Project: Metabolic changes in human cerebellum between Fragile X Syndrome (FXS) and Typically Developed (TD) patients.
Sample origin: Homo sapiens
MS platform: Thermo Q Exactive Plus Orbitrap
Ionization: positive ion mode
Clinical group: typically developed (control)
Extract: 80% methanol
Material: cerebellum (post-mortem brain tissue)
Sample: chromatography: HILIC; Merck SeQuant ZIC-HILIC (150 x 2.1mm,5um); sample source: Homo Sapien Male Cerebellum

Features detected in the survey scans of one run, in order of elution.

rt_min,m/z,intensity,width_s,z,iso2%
9.99,203.007,7.5e4,25,-,-
9.99,413.866,4.4e4,12,-,-
9.99,240.925,3.9e4,12,-,-
10.01,238.952,1.0e5,33,-,-
10.01,262.907,7.8e4,31,-,-
10.01,278.881,6.8e4,25,-,-
10.01,752.514,5.4e4,70,-,-
10.01,276.155,5.1e4,9,-,-
10.01,174.896,4.3e4,22,-,-
10.01,304.161,4.1e4,12,-,-
10.01,759.221,3.9e4,28,-,-
10.01,685.203,3.9e4,23,-,-
10.01,150.091,3.7e4,26,-,-
10.01,158.118,3.7e4,12,-,-
10.01,144.102,3.5e4,16,-,-
10.04,265.112,1.9e5,25,-,-
10.04,770.008,7.8e4,22,-,-
10.04,118.065,3.9e4,19,-,-
10.06,205.155,1.7e5,16,-,-
10.06,139.050,4.8e4,67,-,-
10.06,715.006,4.3e4,7,-,-
10.06,125.038,3.6e4,15,-,-
10.06,315.889,3.4e4,10,-,-
10.06,180.067,3.3e4,13,-,-
10.09,769.930,8.1e4,23,-,-
10.09,103.087,3.2e4,13,-,-
10.09,489.361,3.2e4,15,-,-
10.11,273.148,6.3e4,19,-,-
10.11,239.106,3.9e4,22,-,-
10.11,150.027,3.6e4,20,-,-
10.11,212.957,3.4e4,20,-,-
10.11,125.108,2.7e4,12,-,-
10.13,212.087,9.5e4,15,-,-
10.16,176.038,5.0e4,6,-,-
10.16,215.957,4.5e4,18,-,-
10.16,405.009,2.1e4,9,-,-
10.18,212.085,8.8e4,32,-,-
10.18,335.915,4.3e4,15,-,-
10.18,181.014,4.3e4,16,-,-
10.18,313.933,4.2e4,12,-,-
10.18,270.148,3.9e4,15,-,-
10.18,188.176,3.7e4,18,-,-
10.18,180.904,3.7e4,28,-,-
10.21,291.130,6.6e4,10,-,-
10.21,766.468,5.0e4,6,-,-
10.21,237.938,3.1e4,12,-,-
10.21,168.123,2.7e4,6,-,-
10.23,212.104,5.3e4,15,-,-
10.23,144.928,3.6e4,16,-,-
10.23,130.123,3.5e4,19,-,-
10.23,169.134,3.2e4,10,-,-
10.23,87.045,2.8e4,10,-,-
10.26,364.065,2.3e5,12,-,-
10.26,386.047,4.8e4,9,-,-
10.26,152.071,3.7e4,23,-,-
10.26,178.123,3.6e4,64,-,-
10.26,75.056,3.3e4,12,-,-
10.26,100.051,3.1e4,18,-,-
10.26,225.196,2.9e4,35,-,-
10.28,905.822,2.9e4,12,-,-
10.31,261.037,1.1e5,12,-,-
10.31,308.127,6.5e4,12,-,-
10.31,98.985,3.3e4,13,-,-
10.33,333.169,1.7e5,39,-,-
10.33,828.557,5.7e4,23,-,-
10.33,283.019,5.4e4,9,-,-
10.33,112.076,4.3e4,40,-,-
10.33,145.097,3.3e4,15,-,-
10.35,931.555,6.2e4,10,-,-
10.35,709.491,4.8e4,54,-,-
10.38,110.060,4.0e4,31,-,-
10.40,483.015,2.2e5,12,-,-
10.40,427.095,1.4e5,10,-,-
10.40,485.010,9.3e4,13,-,-
10.40,931.755,9.3e4,20,-,-
10.40,933.557,6.6e4,18,-,-
10.40,153.091,4.1e4,22,-,-
10.40,230.175,3.2e4,23,-,-
10.40,398.265,3.1e4,25,-,-
10.43,712.365,1.2e5,10,-,-
10.43,931.954,9.3e4,19,-,-
10.43,931.855,9.1e4,25,-,-
10.43,847.141,8.0e4,19,-,-
10.43,102.055,7.9e4,15,-,-
10.43,269.077,7.4e4,9,-,-
10.43,393.198,5.5e4,7,-,-
10.43,122.077,4.0e4,70,-,-
10.43,160.108,3.7e4,37,-,-
10.43,124.041,3.6e4,13,-,-
10.43,200.165,2.9e4,13,-,-
10.45,84.045,2.4e5,12,-,-
10.45,287.087,2.3e5,12,-,-
10.45,830.507,2.1e5,35,-,-
10.45,426.172,2.0e5,10,1,-
10.45,647.144,1.1e5,7,-,-
10.45,158.045,7.2e4,9,-,-
10.45,447.039,6.2e4,13,-,-
10.45,365.035,5.8e4,10,-,-
10.45,653.152,5.8e4,6,-,-
10.45,215.094,4.8e4,53,-,-
10.45,206.139,4.7e4,47,-,-
10.45,241.082,4.6e4,7,-,-
10.45,363.012,4.5e4,9,-,-
10.45,175.131,3.6e4,25,-,-
10.45,200.128,3.2e4,22,-,-
10.48,712.292,1.6e5,10,-,-
10.48,538.167,1.2e5,15,-,-
10.48,349.062,1.1e5,12,-,-
10.48,74.099,9.7e4,13,-,-
10.48,830.924,9.2e4,35,-,-
10.48,74.099,8.7e4,29,-,-
10.48,361.017,8.7e4,13,-,-
10.48,931.655,5.3e4,29,-,-
10.48,124.087,4.4e4,10,-,-
10.50,767.007,1.8e5,45,-,-
10.50,847.324,1.1e5,19,-,-
10.50,933.658,7.9e4,16,-,-
10.50,263.087,7.2e4,12,-,-
10.50,933.354,5.7e4,18,-,-
10.50,297.048,5.4e4,15,-,-
10.50,933.758,5.4e4,7,-,-
10.52,242.642,1.6e5,13,2,-
10.52,933.458,8.0e4,18,-,-
10.52,212.106,6.2e4,10,-,-
10.52,204.147,3.3e4,9,-,-
10.55,711.793,1.3e5,18,-,-
10.55,712.507,8.0e4,7,-,-
10.55,80.050,5.9e4,45,-,-
10.55,365.105,4.2e4,44,-,-
10.55,304.161,4.1e4,7,-,-
10.57,712.436,1.1e5,25,-,-
10.60,830.423,1.6e5,28,3,-
10.60,830.256,1.3e5,18,3,-
10.60,180.159,4.2e4,12,-,-
10.60,933.857,4.2e4,16,-,-
10.62,830.674,1.8e5,19,-,-
10.62,830.840,1.7e5,25,-,-
10.62,664.607,1.7e5,32,-,-
10.62,262.092,1.7e5,12,-,-
10.62,664.674,1.4e5,20,-,-
10.62,291.082,3.5e4,9,-,-
10.65,712.222,2.0e5,22,-,-
10.65,664.540,1.2e5,16,3,-
10.65,664.808,1.2e5,15,-,-
10.65,766.468,1.1e5,22,-,-
10.65,711.721,5.0e4,9,-,-
10.65,124.087,4.6e4,20,-,-
10.65,144.066,4.0e4,9,-,-
10.65,283.019,3.8e4,10,-,-
10.65,234.185,2.8e4,15,-,-
10.67,261.037,1.7e5,10,-,-
10.67,767.084,1.2e5,28,-,-
10.67,906.187,1.1e5,18,-,-
10.67,767.239,9.4e4,18,-,-
10.67,307.150,7.2e4,7,-,-
10.67,125.038,4.3e4,40,-,-
10.67,166.086,3.6e4,18,-,-
10.70,830.340,1.6e5,18,-,-
10.70,74.099,6.6e4,7,-,-
10.70,122.087,3.8e4,22,-,-
10.72,905.824,1.3e5,13,-,-
10.72,171.138,3.7e4,32,-,-
10.72,161.111,3.6e4,47,-,-
10.74,262.907,4.3e4,15,-,-
10.74,489.361,3.8e4,38,-,-
10.74,199.996,3.0e4,13,-,-
10.74,155.118,2.9e4,13,-,-
10.77,905.916,9.0e4,13,-,-
10.77,103.087,3.1e4,35,-,-
10.77,155.107,2.4e4,9,-,-
10.79,260.197,7.0e4,13,-,-
10.79,766.391,6.8e4,15,-,-
10.79,164.930,6.0e4,117,-,-
10.79,258.939,5.6e4,105,-,-
10.79,712.578,5.3e4,20,-,-
10.79,98.072,3.5e4,19,-,-
10.79,181.014,3.4e4,22,-,-
10.82,711.864,2.0e5,20,-,-
10.82,122.089,5.6e4,9,-,-
10.82,906.280,4.7e4,12,-,-
10.82,156.102,3.1e4,29,-,-
10.84,906.007,1.0e5,20,-,-
10.84,180.904,5.3e4,29,-,-
10.84,132.981,2.9e4,28,-,-
10.87,709.934,2.0e5,23,-,-
10.87,124.087,5.1e4,44,-,-
10.87,664.407,3.9e4,12,-,-
10.87,279.101,3.8e4,31,-,-
10.87,129.066,3.1e4,18,-,-
10.89,856.076,6.6e4,9,-,-
10.89,767.162,6.1e4,40,-,-
10.89,169.134,4.6e4,64,-,-
10.89,218.973,3.8e4,45,-,-
10.89,160.901,3.8e4,18,-,-
10.89,760.219,2.8e4,13,-,-
10.92,906.098,9.1e4,22,-,-
10.92,621.318,6.5e4,29,-,-
10.92,621.569,6.2e4,9,-,-
10.92,164.128,4.4e4,72,-,-
10.92,162.983,2.9e4,10,-,-
